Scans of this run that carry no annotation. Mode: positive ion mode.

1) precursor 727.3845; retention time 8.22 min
283.1093 4, 369.1824 30, 557.2062 21, 613.2697 73, 669.3317 100, 727.3917 5

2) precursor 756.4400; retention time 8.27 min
104.1063 7, 133.0862 13, 177.1096 6, 184.0712 8, 254.2336 5, 298.3573 5, 369.1819 11, 613.2697 39,
669.3319 100, 756.4386 10

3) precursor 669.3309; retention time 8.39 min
181.0262 17, 245.0939 8, 283.1093 11, 313.1200 28, 369.1826 97, 557.2066 52, 613.2687 100, 669.3304 49

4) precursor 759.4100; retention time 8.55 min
184.0737 23, 241.0624 5, 245.0945 8, 371.1977 6, 401.2091 100, 661.4401 5, 701.3584 52

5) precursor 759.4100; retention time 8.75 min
104.1067 7, 184.0735 100, 185.0777 7, 283.2635 35, 284.2659 11, 341.0172 4, 401.2088 61, 661.4355 4,
701.3571 26

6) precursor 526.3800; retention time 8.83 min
104.1069 5, 184.0735 100, 185.0771 38, 186.0778 28, 508.3667 4, 526.3795 5

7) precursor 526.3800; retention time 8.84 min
184.0150 79, 185.0060 35, 186.0122 22, 507.4055 17, 508.3264 100, 509.3193 8

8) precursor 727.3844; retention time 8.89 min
471.0692 19, 624.0887 19, 642.2910 42, 667.3796 48, 668.5016 23, 669.3500 100, 691.2411 17, 708.7973 35,
709.4960 29, 727.3869 74

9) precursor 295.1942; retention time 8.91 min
125.1111 8, 137.0490 9, 181.1643 7, 221.2019 10, 235.2246 13, 253.1573 7, 259.2532 8, 262.7150 10,
276.2673 12, 277.2157 100

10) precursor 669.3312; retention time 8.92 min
181.0264 20, 245.0941 8, 283.1097 12, 313.1203 31, 369.1830 100, 557.2073 54, 613.2693 97, 669.3318 46

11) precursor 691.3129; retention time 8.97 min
184.0737 31, 185.0772 2, 357.1476 2, 691.3140 100

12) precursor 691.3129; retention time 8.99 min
183.9953 100, 185.0436 10, 301.1769 6, 413.2554 22, 593.5285 8, 607.2283 5, 631.5960 7, 672.5407 8,
673.4985 21, 674.4844 11

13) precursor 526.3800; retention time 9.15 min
104.1069 42, 105.1102 13, 184.0735 100, 185.0771 37, 186.0779 24, 508.3670 9, 526.3774 17

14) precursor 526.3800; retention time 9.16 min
184.0016 26, 185.0049 10, 186.0062 7, 507.3247 50, 508.3134 100

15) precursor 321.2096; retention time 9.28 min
109.1464 9, 193.2316 9, 209.0388 12, 225.2014 9, 261.1167 11, 263.1292 13, 279.2341 12, 285.2652 15,
303.2017 100, 304.1997 10

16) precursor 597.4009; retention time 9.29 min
219.1743 100, 579.4409 5

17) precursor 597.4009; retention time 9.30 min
219.1147 100, 524.3263 4, 579.4693 18, 580.3018 10

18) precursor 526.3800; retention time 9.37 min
104.1069 17, 105.1103 5, 167.9799 26, 184.0736 44, 185.0772 17, 186.0780 10, 465.2354 100, 483.2446 4,
508.3668 4, 526.3781 13

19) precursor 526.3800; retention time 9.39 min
184.0433 14, 185.0451 8, 186.1005 5, 465.2506 97, 507.5076 9, 508.3754 100, 509.3906 10

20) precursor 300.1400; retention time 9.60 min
103.0691 8, 140.1001 6, 164.8539 5, 223.0030 5, 240.2071 18, 254.1683 16, 258.2038 18, 264.2899 18,
282.1023 72, 283.1588 100

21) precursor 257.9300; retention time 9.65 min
103.0794 13, 167.1059 11, 186.2330 14, 196.2262 13, 201.1336 21, 230.2933 11, 235.8821 15, 237.2039 21,
240.2959 100, 241.1861 26

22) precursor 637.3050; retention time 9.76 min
336.9728 5, 393.0197 16, 469.1030 5, 525.1473 7, 581.1821 100, 628.8977 7

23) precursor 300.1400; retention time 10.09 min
72.1032 8, 168.1925 10, 178.8752 5, 240.8999 12, 256.2013 4, 265.1054 11, 269.1104 13, 272.1172 7,
282.2807 100, 283.2149 84

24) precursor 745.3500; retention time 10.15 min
184.0740 10, 313.3763 8, 503.2385 6, 660.0813 17, 660.7448 7, 685.2075 21, 687.2873 50, 726.5261 7,
727.5197 100, 728.4999 81

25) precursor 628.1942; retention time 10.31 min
223.0839 25, 355.0964 45, 371.0668 58, 415.1760 57, 445.2185 37, 542.9059 39, 593.2706 26, 609.4376 55,
610.4390 94, 611.3336 100

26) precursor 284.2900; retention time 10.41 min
107.9474 21, 200.0663 18, 224.0174 18, 225.1801 20, 238.1992 17, 239.1606 14, 248.1164 14, 249.2671 29,
266.1223 100, 267.1172 46

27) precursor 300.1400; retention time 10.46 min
162.0961 9, 198.1302 7, 211.1154 6, 228.0975 8, 239.0711 9, 264.1845 12, 265.1198 12, 267.2083 7,
282.0288 37, 283.1501 100

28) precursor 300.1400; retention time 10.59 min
86.0237 22, 114.0113 18, 152.0384 16, 155.0831 10, 169.2094 12, 174.9319 15, 240.2032 13, 243.1045 10,
258.2582 18, 283.1465 100

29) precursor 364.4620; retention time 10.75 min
203.0865 21, 284.9294 24, 290.2695 15, 291.1942 14, 304.1812 27, 307.1593 15, 320.3102 63, 321.3203 14,
346.2741 100, 347.3068 65

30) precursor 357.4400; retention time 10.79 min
356.3508 1, 356.4336 12, 357.0634 1, 357.1476 17, 357.3081 1, 357.3503 1, 357.3680 1, 357.4398 100

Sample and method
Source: Homo sapiens
Mass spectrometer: LTQ Velos ETD
Method: LC-MS/MS lipidomics, positive mode
Clinical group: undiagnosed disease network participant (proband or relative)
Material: blood plasma
Dataset: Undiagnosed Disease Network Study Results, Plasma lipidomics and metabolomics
